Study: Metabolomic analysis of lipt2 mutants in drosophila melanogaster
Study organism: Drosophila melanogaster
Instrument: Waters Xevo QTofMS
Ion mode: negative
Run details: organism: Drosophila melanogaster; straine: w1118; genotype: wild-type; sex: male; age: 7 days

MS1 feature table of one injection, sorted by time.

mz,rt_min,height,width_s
690.512,15.69,2.3e1,6
101.025,15.69,5.1e0,6
781.497,15.70,3.2e1,3
137.033,15.70,2.4e1,5
91.005,15.70,1.6e1,6
181.070,15.70,1.5e1,4
345.275,15.70,1.5e1,4
735.460,15.71,1.7e1,6
445.326,15.71,6.1e0,6
201.862,15.73,2.4e1,7
522.319,15.73,2.2e1,6
126.998,15.73,2.1e1,8
231.870,15.73,1.8e1,5
748.451,15.73,1.2e1,4
227.203,15.74,3.8e1,18
295.206,15.74,3.2e1,8
511.302,15.74,2.7e1,6
90.030,15.74,1.4e1,3
663.418,15.74,1.3e1,6
381.265,15.75,2.3e1,6
797.595,15.76,3.3e1,7
282.256,15.76,3.1e1,11
753.564,15.76,2.5e1,6
820.619,15.76,2.4e1,5
700.465,15.76,2.0e1,5
607.280,15.76,1.2e1,4
229.023,15.76,1.1e1,5
620.457,15.76,9.4e0,8
579.397,15.76,8.3e0,5
910.679,15.76,7.9e0,10
152.875,15.76,7.1e0,6
756.510,15.77,2.9e1,5
392.289,15.77,2.1e1,8
661.456,15.77,2.0e1,6
805.629,15.77,1.9e1,5
595.448,15.77,1.4e1,6
535.352,15.77,1.3e1,3
149.024,15.77,6.1e0,9
174.929,15.77,5.1e0,8
280.234,15.78,3.4e1,3
277.216,15.78,2.7e1,10
285.271,15.78,2.4e1,9
397.337,15.78,1.5e1,8
203.094,15.78,1.0e1,4
522.326,15.80,2.6e1,4
394.276,15.81,2.7e1,5
681.520,15.81,1.4e1,6
74.942,15.81,1.2e1,9
778.563,15.81,1.1e1,10
112.042,15.81,7.1e0,11
329.270,15.82,1.5e1,7
737.451,15.82,9.4e0,4
345.282,15.82,9.1e0,8
138.999,15.82,7.1e0,4
161.913,15.83,3.7e1,27
745.455,15.83,3.7e1,9
132.903,15.83,2.6e1,6
892.562,15.83,2.0e1,9
133.014,15.83,1.6e1,13
182.993,15.83,1.0e1,4
754.549,15.85,1.9e1,16
301.249,15.87,1.3e1,6
198.861,15.87,8.1e0,8
946.631,15.87,8.1e0,6
157.123,15.87,8.0e0,4
669.450,15.88,3.2e1,3
227.200,15.88,3.0e1,14
746.466,15.88,2.4e1,8
277.214,15.88,2.2e1,5
681.497,15.88,2.0e1,6
231.870,15.88,1.5e1,6
116.927,15.88,1.0e1,10
97.967,15.88,9.1e0,7
575.400,15.88,8.1e0,4
592.287,15.89,2.7e1,6
269.249,15.89,2.3e1,6
392.292,15.90,3.3e1,9
563.391,15.90,2.0e1,11
508.349,15.90,1.8e1,6
395.389,15.90,1.7e1,4
867.640,15.90,1.4e1,7
293.185,15.90,1.1e1,10
74.939,15.90,1.1e1,4
411.359,15.90,1.1e1,8
733.365,15.90,7.9e0,13
805.622,15.91,3.6e1,10
282.251,15.91,2.6e1,11
619.458,15.91,2.4e1,6
699.486,15.91,2.4e1,10
735.455,15.91,2.4e1,13
683.484,15.91,1.6e1,5
90.028,15.91,1.3e1,35
772.444,15.91,1.3e1,4
171.944,15.91,1.1e1,6
863.594,15.91,1.1e1,3
706.559,15.91,8.8e0,5
891.577,15.92,3.4e1,11
382.254,15.92,9.6e0,6
225.180,15.92,6.1e0,8
849.525,15.95,2.2e1,3
